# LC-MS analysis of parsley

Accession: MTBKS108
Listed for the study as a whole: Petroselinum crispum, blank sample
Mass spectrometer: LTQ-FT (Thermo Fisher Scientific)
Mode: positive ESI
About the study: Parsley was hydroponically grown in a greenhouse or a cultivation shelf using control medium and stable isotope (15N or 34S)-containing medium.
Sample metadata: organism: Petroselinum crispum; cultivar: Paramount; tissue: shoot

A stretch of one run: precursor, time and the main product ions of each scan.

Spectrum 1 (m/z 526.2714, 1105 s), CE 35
- MAIN PEAKS (over 20%): 184.1374	182.9277
- OTHER PEAKS (up to 20%): 165.2155	438.0250	395.9419	363.6816	166.1751	509.4579	508.5696	350.0023	349.3120	306.3384	365.4137	344.7249	484.7850	283.2450	269.2430	468.3489	332.9907	397.0448	331.3764	406.1355	265.2300	421.3881	427.7664

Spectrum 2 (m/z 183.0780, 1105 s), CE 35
- MAIN PEAKS (over 20%): 165.9869
- OTHER PEAKS (up to 20%): 137.9754	147.9642	137.0871

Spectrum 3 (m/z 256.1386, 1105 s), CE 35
- MAIN PEAKS (over 20%): 239.1386	238.1009	130.1429	212.0689	182.0375	123.9302	215.0004	210.7751
- OTHER PEAKS (up to 20%): 131.0225	220.1150	194.0677	228.0549	96.9608	162.0593	198.9652	108.9844	144.0131	176.9012	196.9053	81.9930	166.1048	116.1499	186.1529	111.9207	198.1264	121.0521	213.1843	136.9675

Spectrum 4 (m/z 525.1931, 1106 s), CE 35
- MAIN PEAKS (over 20%): 182.9704
- OTHER PEAKS (up to 20%): 165.0428	349.0851	507.0400	394.9681

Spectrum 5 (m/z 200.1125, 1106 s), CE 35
- MAIN PEAKS (over 20%): 182.9353	181.9007
- OTHER PEAKS (up to 20%): 158.9698	97.9645	84.0635	153.8754	83.0212	121.8885	172.0810	100.1344	129.9525	109.1156	96.8857	137.1491	191.0467	112.0435	69.0625	78.9150	95.0033	114.0400	68.0554	123.0316

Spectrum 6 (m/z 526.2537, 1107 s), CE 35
- MAIN PEAKS (over 20%): 183.0205	184.0928
- OTHER PEAKS (up to 20%): 508.4005	347.0441	164.9007	350.0303	349.1008	283.3152	247.9573	166.0859	276.8947	467.8014	182.1134	326.1144	315.2535	288.9176	479.1554

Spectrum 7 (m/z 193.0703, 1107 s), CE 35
- MAIN PEAKS (over 20%): 146.8319	174.9979	156.9340
- OTHER PEAKS (up to 20%): 165.0606	151.0636	137.1685	149.0797	163.1349	128.9088	121.0196	139.0067	95.0584	123.1537	119.0099

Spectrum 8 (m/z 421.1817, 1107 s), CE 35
- MAIN PEAKS (over 20%): 182.9765
- OTHER PEAKS (up to 20%): 165.0486	137.0087	403.1176

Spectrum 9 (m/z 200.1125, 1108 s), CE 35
- MAIN PEAKS (over 20%): 183.0736	181.9389
- OTHER PEAKS (up to 20%): 172.0755	111.9694	153.9843	111.0141	163.9482	191.0063	155.0429	92.9880	80.9467	116.0350	83.0666	145.9179	99.9047	144.9400	122.0776	84.9046	124.0520	73.9502	81.9346	70.0260	168.0854	114.1288	96.0960	130.1255	108.0412

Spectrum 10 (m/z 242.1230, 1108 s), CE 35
- MAIN PEAKS (over 20%): 182.9993	224.0880	225.0546	196.0932	197.1594	213.8941
- OTHER PEAKS (up to 20%): 207.0445	200.2453	172.1014	83.9376	185.8551	153.8850	128.0579	123.1046	180.8830	186.8837	200.9561	80.9885	198.9917	132.0133	172.9919	201.8559	129.0484	215.9873	97.0003	133.8780	177.2139	98.8836

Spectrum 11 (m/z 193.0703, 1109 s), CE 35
- MAIN PEAKS (over 20%): 146.9551	174.9777	156.9377	164.9974
- OTHER PEAKS (up to 20%): 129.0779	149.0288	150.9692	163.0146	133.0157	138.9194	94.8893	104.9242	136.9244

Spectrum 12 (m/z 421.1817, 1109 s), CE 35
- MAIN PEAKS (over 20%): 183.0709
- OTHER PEAKS (up to 20%): 165.0820	136.9118	403.2998	147.0423	291.0663

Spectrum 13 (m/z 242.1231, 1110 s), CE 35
- MAIN PEAKS (over 20%): 183.0672	224.0397	225.0544	196.0294	197.1827
- OTHER PEAKS (up to 20%): 177.2150	214.1193	233.0570	170.0433	154.1851	201.0347	127.9454	171.0145	206.8311	129.0084	206.0553	200.0339	144.9363	123.1282	95.0387	112.1147	155.1636	189.1355	184.2341	168.0739	222.8965	185.9937	144.1652

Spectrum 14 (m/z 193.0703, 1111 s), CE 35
- MAIN PEAKS (over 20%): 146.8517	174.9535	156.9620	165.1222
- OTHER PEAKS (up to 20%): 128.8368	163.0596	136.9442	120.9224	151.0078	135.0476	148.9995	148.0792	161.1143	119.1061	132.8867	122.9245	116.8386	184.0217

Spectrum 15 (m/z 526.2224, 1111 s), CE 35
- MAIN PEAKS (over 20%): 183.1177	184.0445
- OTHER PEAKS (up to 20%): 164.9528	166.0104	348.9966	406.2462	463.8163	482.8211	304.0446	315.3047	286.6862	364.1481

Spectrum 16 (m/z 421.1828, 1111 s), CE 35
- MAIN PEAKS (over 20%): 183.0577
- OTHER PEAKS (up to 20%): 164.9897	136.8942	402.7709	227.2227	377.2182

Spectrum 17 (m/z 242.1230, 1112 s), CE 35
- MAIN PEAKS (over 20%): 224.0306	183.0806	225.0817	196.0094	177.0623
- OTHER PEAKS (up to 20%): 214.2636	197.0330	201.0851	154.1079	205.8732	152.1430	167.1007	111.0752	200.1725	166.0847	143.9163	163.8684	71.0653	123.0872	171.8345	171.0779	198.0072	186.0401	81.1056	188.8663	156.1052	225.8578

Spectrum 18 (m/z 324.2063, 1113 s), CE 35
- MAIN PEAKS (over 20%): 268.1258
- OTHER PEAKS (up to 20%): 212.1759

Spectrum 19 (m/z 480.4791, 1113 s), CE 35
- MAIN PEAKS (over 20%): 184.0267	350.1324	462.2043	463.2727	362.0132	392.8158	452.7090	271.2400	280.3242	421.0768	439.1616
- OTHER PEAKS (up to 20%): 319.3590	273.1116	304.3390	300.0230	147.0184	272.1997	318.3916	375.9260	411.0990	370.7161	403.3549	165.0981	328.2432	138.0754	382.0571	399.9009	344.1991

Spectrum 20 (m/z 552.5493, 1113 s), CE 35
- MAIN PEAKS (over 20%): 331.9863	421.8052	534.8994	422.9826	375.8563	314.1769	268.2137	542.9018
- OTHER PEAKS (up to 20%): 509.3688	279.1370	456.0867	533.7147	507.2239	418.1915	461.7678	245.1797	438.1451	283.3481	378.3078	508.1943	374.9269	209.0796	453.9876	304.7619	493.0060	396.2187	457.2071	371.1339

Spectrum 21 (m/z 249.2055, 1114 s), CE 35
- MAIN PEAKS (over 20%): 172.9223	230.9712	114.9010
- OTHER PEAKS (up to 20%): 117.0463	175.0105	203.1939	189.0460	101.0106	150.9505	213.0005	132.9126	161.0452	207.1167	159.0940	87.0717	193.1787	221.1243

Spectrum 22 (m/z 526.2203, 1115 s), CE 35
- MAIN PEAKS (over 20%): 183.0024	184.1102
- OTHER PEAKS (up to 20%): 350.1733	164.9321	466.2410	282.3252	166.0882	349.1674	508.4053	346.0139	428.0590	295.8453	345.0726

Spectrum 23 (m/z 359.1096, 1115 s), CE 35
- MAIN PEAKS (over 20%): 340.3929	341.3790
- OTHER PEAKS (up to 20%): 106.0089	314.2128	298.2869	299.2673

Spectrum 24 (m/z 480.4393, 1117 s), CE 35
- MAIN PEAKS (over 20%): 463.3215	349.2354	421.0352	462.5622	303.8707	305.1341	164.9205	435.3279	165.9254	285.0790	337.1752	298.1952	149.9223	187.0128	303.0127	317.1460	351.3964	350.1518	288.6985
- OTHER PEAKS (up to 20%): 366.4179	367.2773	381.9725	392.1121	383.1286	331.9592

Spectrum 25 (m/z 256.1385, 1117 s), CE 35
- MAIN PEAKS (over 20%): 238.9310	238.1121	130.0695
- OTHER PEAKS (up to 20%): 124.0301	131.0768	214.8717	220.1007	210.0645	210.9911	156.9453	211.9133	167.0207	153.9874	136.9624	196.2019	97.0539	191.0551	102.0343	150.0964	87.9879	148.1390	240.0549	78.9780	113.9026	181.0830	233.2073	136.1430	197.0839

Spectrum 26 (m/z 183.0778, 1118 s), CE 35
- MAIN PEAKS (over 20%): 164.9845
- OTHER PEAKS (up to 20%): 146.9588	137.0669	128.9854	141.9921

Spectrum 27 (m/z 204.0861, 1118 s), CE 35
- MAIN PEAKS (over 20%): 167.9919	59.9401	113.8869	186.0011	126.0125	145.0096	187.0204	137.9166	162.9986	156.0342	95.9215	144.0062
- OTHER PEAKS (up to 20%): 84.9997	127.0038	194.9097	83.9511	161.9883	180.9281	150.0401	96.9058	110.1193	99.0420	157.9162	147.1009	189.2006	163.9417	160.0127	147.9702

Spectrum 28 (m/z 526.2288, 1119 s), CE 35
- MAIN PEAKS (over 20%): 183.0121	184.1168
- OTHER PEAKS (up to 20%): 164.9888	165.9809	507.6158	467.0649	508.5135	386.2059	463.7219	396.9918

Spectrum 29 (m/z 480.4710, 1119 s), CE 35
- MAIN PEAKS (over 20%): 182.9790	389.2504	462.9505	461.9904	304.2571	349.1631	382.0136	306.1804	182.0448
- OTHER PEAKS (up to 20%): 383.1397	350.2909	318.9354	259.0334	227.1230	146.8452	260.9169	376.0782	242.2871	179.0918	420.2446	407.0687	426.0564	435.5204	434.1276	333.2806

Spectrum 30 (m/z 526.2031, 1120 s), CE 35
- MAIN PEAKS (over 20%): 182.9874	184.1099
- OTHER PEAKS (up to 20%): 165.1490	166.0507	508.9456	350.1846	391.2595	482.0359	274.2570	286.1405	333.1999	349.0525	480.6979

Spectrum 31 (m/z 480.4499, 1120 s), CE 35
- MAIN PEAKS (over 20%): 183.1674	318.6909	181.8952	184.1609	462.0609
- OTHER PEAKS (up to 20%): 303.9209	463.4498	392.6683	166.0734	403.4440	382.3172	420.2811	297.9145	348.8999	242.0318	445.2263	227.2401	415.0245	399.4598	187.2054	421.2500	406.7389	349.8870	362.2654	378.0607	271.0843

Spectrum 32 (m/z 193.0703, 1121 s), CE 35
- MAIN PEAKS (over 20%): 176.9750	175.9961
- OTHER PEAKS (up to 20%): 173.1730	138.0899	166.1335	148.0519	147.0192	152.8522	135.0770	179.1208	146.0955	152.0978	175.1038

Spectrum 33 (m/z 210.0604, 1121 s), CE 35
- MAIN PEAKS (over 20%): 192.8337
- OTHER PEAKS (up to 20%): 174.8443

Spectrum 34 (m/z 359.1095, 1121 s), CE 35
- MAIN PEAKS (over 20%): 340.3994	341.3135
- OTHER PEAKS (up to 20%): 296.3144	313.3348	297.3214	101.9331	312.3514	197.1124	286.3289	287.3551

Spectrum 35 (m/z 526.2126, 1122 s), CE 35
- MAIN PEAKS (over 20%): 182.9794	184.0308
- OTHER PEAKS (up to 20%): 165.9949	363.6815	428.1028	509.2925	165.0162	350.2891	453.4431	479.3554	451.2999	395.3401	346.0616	508.0800	202.1154	485.2693	384.1222	345.2316

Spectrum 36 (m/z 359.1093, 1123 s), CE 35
- MAIN PEAKS (over 20%): 340.4028	341.3772
- OTHER PEAKS (up to 20%): 312.3443	105.9209	296.2299	314.0270	314.7934	197.1364

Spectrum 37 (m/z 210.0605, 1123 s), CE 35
- MAIN PEAKS (over 20%): 192.8640
- OTHER PEAKS (up to 20%): 174.8953

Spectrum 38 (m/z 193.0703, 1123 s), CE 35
- MAIN PEAKS (over 20%): 177.0495
- OTHER PEAKS (up to 20%): 175.9951	135.1001	166.0881	179.0789	147.8236	175.0874	185.1590	149.8959	152.8905	149.0455	163.0362	137.9536	159.0072	164.9416	129.9757	157.8685	151.0706	133.0449

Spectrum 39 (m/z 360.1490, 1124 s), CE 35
- MAIN PEAKS (over 20%): 324.8692	342.3946	343.1024	288.8149
- OTHER PEAKS (up to 20%): 198.1967	324.0246	340.7824	306.9737	313.3507	180.1696	162.9635	300.0790	271.9324	229.9753	271.0306	276.1798	350.7680	251.9771	343.9902	182.9567	255.1377	126.9296	318.1538	101.9949	106.1416	242.0529

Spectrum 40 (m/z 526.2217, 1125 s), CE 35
- MAIN PEAKS (over 20%): 182.9509	183.9979
- OTHER PEAKS (up to 20%): 165.0512	166.0355	363.7952	506.9484	315.0144	508.8775	350.2902	349.0988	485.3223	427.9942	365.0189	400.3882	335.6939	362.7671	480.1567	465.3395	346.0322

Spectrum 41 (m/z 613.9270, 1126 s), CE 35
- MAIN PEAKS (over 20%): 596.0421	595.2388	431.9202	412.0231	409.4639	569.2644
- OTHER PEAKS (up to 20%): 549.7648	359.2130	437.1194	580.8663	314.2704	597.0774	421.7204

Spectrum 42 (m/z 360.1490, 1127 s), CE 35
- MAIN PEAKS (over 20%): 341.3730	325.0063	324.3098
- OTHER PEAKS (up to 20%): 307.0262	180.0510	306.2123	288.3255	299.7637	315.6937	198.1530	313.7609	271.2411	319.2509	328.3309	127.0219	171.0932	265.9400	219.0363

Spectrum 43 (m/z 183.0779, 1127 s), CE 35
- MAIN PEAKS (over 20%): 166.0376	137.9735
- OTHER PEAKS (up to 20%): 137.0186	147.9886

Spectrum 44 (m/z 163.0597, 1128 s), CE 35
- MAIN PEAKS (over 20%): 145.0287	116.9631	121.0257
- OTHER PEAKS (up to 20%): 135.0702	107.0494	102.9880	126.8955	131.0185	114.9980

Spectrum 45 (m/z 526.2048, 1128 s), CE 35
- MAIN PEAKS (over 20%): 183.0218	183.9836
- OTHER PEAKS (up to 20%): 164.8927	349.3489	350.0630	363.7198	165.8931	508.3188	481.8293	391.3682	345.2985	428.0117	381.2292	261.0867

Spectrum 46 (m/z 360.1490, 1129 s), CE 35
- MAIN PEAKS (over 20%): 324.8824	341.3548	342.8881	342.2403
- OTHER PEAKS (up to 20%): 323.8896	271.8146	289.1404	198.0446	305.9425	315.1400	297.2852	180.0350	316.9837	344.1620	144.8678	319.1077

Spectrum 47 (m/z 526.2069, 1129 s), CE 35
- MAIN PEAKS (over 20%): 182.9674	184.0931
- OTHER PEAKS (up to 20%): 164.8979	166.0759	508.2529	396.1282	481.9908	284.9565	392.2487	363.8911	284.1433	203.0863	507.2327

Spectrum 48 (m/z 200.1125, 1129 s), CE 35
- MAIN PEAKS (over 20%): 183.0370	181.8908
- OTHER PEAKS (up to 20%): 153.8508	110.9793	111.8453	97.0403	83.9948	156.1954	135.9417	125.0983	122.0296	160.0821	70.0908	126.0980	83.0065	102.0492	97.9561	80.8930	176.9352	68.9983	100.1119	85.1027	115.1101

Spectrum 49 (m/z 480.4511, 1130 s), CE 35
- MAIN PEAKS (over 20%): 462.5117	349.1672	183.1706	433.9240	445.3697	182.1055	284.2374	165.0173	391.0922	463.3036	184.0328	283.2279	287.1863	318.8946	291.0013	335.9184
- OTHER PEAKS (up to 20%): 387.8615	414.1440	228.2509	345.9743	291.9155	400.0071	258.9674	241.2577	382.1798	166.2118	271.9529	464.4229

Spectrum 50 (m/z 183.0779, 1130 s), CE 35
- MAIN PEAKS (over 20%): 165.9927	138.0401
- OTHER PEAKS (up to 20%): 136.9328	147.9588

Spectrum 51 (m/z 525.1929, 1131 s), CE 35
- MAIN PEAKS (over 20%): 182.9894
- OTHER PEAKS (up to 20%): 164.9811	349.1068	344.9865	362.7356	507.2709
